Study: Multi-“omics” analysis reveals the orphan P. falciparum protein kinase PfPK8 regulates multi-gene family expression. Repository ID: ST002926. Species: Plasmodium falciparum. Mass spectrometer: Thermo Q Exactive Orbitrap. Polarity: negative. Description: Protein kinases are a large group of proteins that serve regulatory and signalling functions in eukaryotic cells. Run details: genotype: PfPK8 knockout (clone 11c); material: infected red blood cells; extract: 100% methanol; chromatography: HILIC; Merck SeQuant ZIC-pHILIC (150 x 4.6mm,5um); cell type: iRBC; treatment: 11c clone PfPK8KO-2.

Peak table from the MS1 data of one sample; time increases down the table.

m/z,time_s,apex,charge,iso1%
353.178,1361,5.6e4,-,-
242.140,1361,5.5e4,-,-
245.055,1361,5.2e4,-,-
329.160,1361,4.6e4,-,-
331.184,1362,3.5e5,1,26
514.326,1362,3.0e5,1,29
487.306,1362,1.7e5,1,32
740.497,1362,1.6e5,1,37
371.177,1362,1.1e5,1,31
370.235,1362,9.6e4,1,25
327.177,1362,8.7e4,-,-
145.110,1363,6.4e4,-,-
204.090,1364,6.5e4,-,-
489.304,1365,7.1e4,1,24
112.972,1365,6.1e4,-,-
413.133,1365,5.2e4,-,-
243.082,1368,1.0e5,-,-
98.967,1368,5.4e4,-,-
94.980,1369,1.3e5,-,-
112.997,1369,1.1e5,-,-
96.969,1374,4.4e5,-,-
112.977,1375,1.8e5,-,-
112.992,1376,1.4e5,-,-
156.908,1379,4.9e4,-,-
140.978,1384,5.0e4,-,-
140.966,1385,1.4e5,-,-
112.977,1385,1.2e5,-,-
152.927,1385,6.0e4,-,-
96.960,1386,2.6e5,-,-
96.969,1387,4.5e5,-,-
156.944,1387,1.2e5,-,-
176.942,1387,6.8e4,1,15
148.962,1387,6.5e4,-,-
222.915,1387,5.5e4,-,-
132.984,1388,5.6e4,-,-
89.024,1390,2.3e5,-,-
112.977,1390,2.3e5,-,-
112.997,1390,1.4e5,-,-
136.949,1390,8.7e4,-,-
180.958,1390,8.1e4,1,14
90.971,1391,1.5e5,-,-
136.940,1393,6.1e4,-,-
98.967,1394,5.1e4,-,-
89.024,1396,2.3e5,-,-
112.979,1398,1.5e5,-,-
112.996,1398,1.4e5,-,-
89.024,1402,2.3e5,1,6
112.972,1402,5.8e4,-,-
96.960,1406,2.5e5,-,-
112.999,1406,5.7e4,-,-
112.994,1408,2.0e5,-,-
173.119,1409,4.9e4,-,-
235.079,1412,8.1e4,-,-
293.065,1414,7.4e4,-,-
112.993,1415,2.5e5,-,-
112.979,1416,1.5e5,-,-
211.060,1416,8.7e4,1,9
214.086,1416,4.9e4,-,-
271.083,1417,1.4e5,-,-
641.280,1417,5.6e4,1,25
98.967,1417,4.9e4,-,-
619.301,1418,1.0e5,1,28
370.201,1418,6.1e4,-,-
559.275,1418,5.6e4,-,-
215.082,1418,4.5e4,-,-
173.120,1419,2.0e5,-,-
543.304,1419,1.4e5,-,-
391.180,1419,6.1e4,-,-
565.286,1419,6.0e4,1,32
583.328,1420,5.3e4,-,-
89.024,1421,2.6e5,-,-
695.439,1421,1.5e5,1,32
174.101,1421,1.3e5,-,-
385.167,1421,1.0e5,-,-
717.417,1421,8.1e4,1,34
112.975,1423,1.3e5,-,-
445.191,1423,1.1e5,1,19
156.078,1423,8.9e4,-,-
112.977,1423,1.7e5,-,-
173.117,1423,1.5e5,-,-
173.125,1423,5.0e4,-,-
348.219,1424,1.0e5,-,-
121.041,1424,6.7e4,-,-
257.087,1425,6.3e4,-,-
407.145,1425,5.3e4,1,12
229.062,1426,1.8e5,1,8
251.094,1426,5.3e4,-,-
467.169,1426,5.0e4,-,-
293.050,1426,5.0e4,-,-
213.085,1428,2.7e5,-,-
178.060,1429,8.5e4,-,-
158.082,1430,6.1e4,-,-
113.000,1430,4.5e4,-,-
96.969,1431,3.4e5,-,-
112.994,1431,1.8e5,-,-
91.022,1431,6.1e4,-,-
253.077,1432,1.0e5,-,-
295.032,1432,4.5e4,-,-
112.979,1434,1.2e5,-,-
112.992,1437,1.2e5,-,-
112.977,1438,2.0e5,-,-
94.993,1448,9.6e4,-,-
90.971,1449,1.4e5,-,-
112.979,1456,1.4e5,-,-
118.942,1456,7.4e4,-,-
176.942,1456,4.7e4,-,-
136.940,1457,5.4e4,-,-
88.040,1457,4.5e4,-,-
96.969,1458,3.3e5,-,-
89.024,1458,2.3e5,-,-
94.993,1458,1.1e5,-,-
136.949,1458,6.8e4,-,-
112.994,1467,1.4e5,-,-
89.024,1468,2.4e5,-,-
112.997,1469,6.8e4,-,-
112.976,1472,1.9e5,-,-
112.994,1475,2.4e5,-,-
90.971,1477,1.5e5,-,-
112.973,1481,4.9e4,-,-
90.971,1482,1.6e5,-,-
94.993,1487,9.3e4,-,-
90.971,1489,1.6e5,-,-
112.997,1489,9.4e4,-,-
112.972,1489,5.6e4,-,-
112.979,1490,1.5e5,-,-
132.984,1493,5.8e4,-,-
112.975,1494,1.2e5,-,-
112.977,1501,1.9e5,-,-
148.962,1501,6.7e4,-,-
120.972,1501,5.1e4,-,-
90.971,1505,1.5e5,-,-
112.979,1505,1.5e5,-,-
89.024,1509,2.3e5,-,-
90.971,1509,1.6e5,-,-
112.977,1510,1.6e5,-,-
112.997,1510,8.1e4,-,-
94.993,1516,1.0e5,-,-
112.999,1520,5.9e4,-,-
112.994,1523,2.2e5,-,-
96.969,1524,2.7e5,-,-
112.979,1529,1.5e5,-,-
94.993,1530,9.9e4,-,-
90.971,1531,1.6e5,-,-
112.976,1532,1.8e5,-,-
112.997,1533,7.7e4,-,-
112.993,1538,2.2e5,-,-
90.971,1540,1.4e5,-,-
90.971,1542,1.4e5,-,-
116.929,1542,6.5e4,-,-
140.966,1544,1.4e5,1,13
156.944,1546,1.4e5,-,-
158.976,1547,4.7e4,1,17
204.913,1548,5.8e4,-,-
180.958,1549,1.6e5,1,14
222.915,1549,1.2e5,-,-
262.907,1549,7.3e4,-,-
244.906,1549,4.8e4,-,-
158.944,1549,4.7e4,-,-
112.977,1550,2.4e5,-,-
246.930,1550,1.4e5,1,16
328.879,1550,8.3e4,-,-
158.934,1550,5.7e4,-,-
224.916,1550,5.5e4,-,-
286.922,1550,5.0e4,-,-
434.843,1550,4.9e4,-,-
352.895,1551,8.2e4,1,12
394.850,1551,8.0e4,-,-
418.867,1551,6.3e4,1,25
292.910,1551,5.2e4,-,-
250.921,1552,1.3e5,2,22
291.895,1552,8.7e4,-,-
239.930,1552,8.5e4,-,-
311.892,1552,6.1e4,-,-
283.907,1552,5.0e4,-,-
303.903,1553,1.3e5,2,21
336.887,1553,1.2e5,2,29
356.885,1553,1.2e5,2,29
94.980,1553,8.5e4,-,-
364.873,1553,8.2e4,-,-
344.877,1553,7.8e4,-,-
417.856,1553,7.7e4,-,-
462.847,1553,5.3e4,-,-
112.999,1553,5.2e4,-,-
436.837,1553,5.1e4,-,-
503.824,1553,5.0e4,-,-
385.865,1553,4.9e4,-,-
409.867,1554,1.1e5,1,26
442.853,1554,7.9e4,2,28
515.831,1554,6.4e4,-,-
397.859,1554,6.2e4,-,-
450.841,1554,5.8e4,-,-
408.855,1554,5.2e4,-,-
727.765,1557,4.7e4,-,-
112.972,1557,4.6e4,-,-
686.278,1558,5.9e4,-,-
833.738,1558,5.2e4,-,-
101.024,1559,6.8e4,-,-
91.638,1559,5.9e4,-,-
758.769,1559,4.9e4,-,-
852.718,1559,4.9e4,-,-
